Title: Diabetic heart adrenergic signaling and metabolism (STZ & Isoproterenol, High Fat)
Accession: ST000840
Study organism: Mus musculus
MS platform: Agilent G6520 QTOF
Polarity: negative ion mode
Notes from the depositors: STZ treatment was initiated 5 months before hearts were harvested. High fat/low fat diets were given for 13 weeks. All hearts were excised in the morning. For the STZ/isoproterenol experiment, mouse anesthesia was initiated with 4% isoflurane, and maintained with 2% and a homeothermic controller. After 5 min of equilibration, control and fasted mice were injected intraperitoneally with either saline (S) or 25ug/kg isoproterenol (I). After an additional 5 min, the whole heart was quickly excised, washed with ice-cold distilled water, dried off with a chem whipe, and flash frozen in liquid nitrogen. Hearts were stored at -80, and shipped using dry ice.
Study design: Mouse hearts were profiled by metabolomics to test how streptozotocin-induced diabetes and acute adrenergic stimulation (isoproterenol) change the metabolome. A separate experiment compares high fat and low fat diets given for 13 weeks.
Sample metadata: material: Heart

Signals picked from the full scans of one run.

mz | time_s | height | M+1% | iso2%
673.362 | 1066 | 8.5e2 | - | -
329.097 | 1066 | 8.5e2 | - | -
477.268 | 1067 | 1.1e3 | - | -
346.879 | 1067 | 9.4e2 | - | -
591.333 | 1067 | 8.7e2 | - | -
299.822 | 1067 | 8.6e2 | - | -
230.917 | 1067 | 6.8e2 | - | -
423.277 | 1068 | 1.5e3 | 30 | -
396.867 | 1068 | 9.3e2 | - | -
177.038 | 1068 | 7.3e2 | - | -
270.903 | 1069 | 1.3e3 | - | -
311.904 | 1069 | 1.1e3 | - | -
607.378 | 1069 | 8.9e2 | - | -
464.276 | 1069 | 8.4e2 | - | -
256.964 | 1069 | 8.4e2 | - | -
532.323 | 1069 | 7.5e2 | - | -
317.098 | 1069 | 7.4e2 | - | -
491.272 | 1070 | 1.2e3 | - | -
465.248 | 1070 | 9.3e2 | - | -
272.888 | 1071 | 1.5e3 | - | -
391.257 | 1071 | 8.9e2 | - | -
409.282 | 1071 | 8.3e2 | - | -
546.316 | 1071 | 7.2e2 | - | -
257.927 | 1072 | 1.1e3 | - | -
259.981 | 1072 | 6.8e2 | - | -
274.882 | 1073 | 1.5e3 | - | -
176.901 | 1073 | 8.3e2 | - | -
532.311 | 1073 | 8.0e2 | - | -
235.927 | 1073 | 8.0e2 | - | -
309.103 | 1073 | 7.0e2 | - | -
504.300 | 1074 | 1.3e3 | - | -
938.997 | 1074 | 8.2e2 | - | -
477.333 | 1074 | 7.7e2 | - | -
275.105 | 1075 | 8.3e2 | - | -
331.106 | 1075 | 7.3e2 | - | -
501.268 | 1076 | 1.3e3 | - | -
490.286 | 1077 | 1.1e3 | - | -
276.051 | 1077 | 9.0e2 | - | -
529.290 | 1077 | 8.6e2 | - | -
259.925 | 1077 | 7.5e2 | - | -
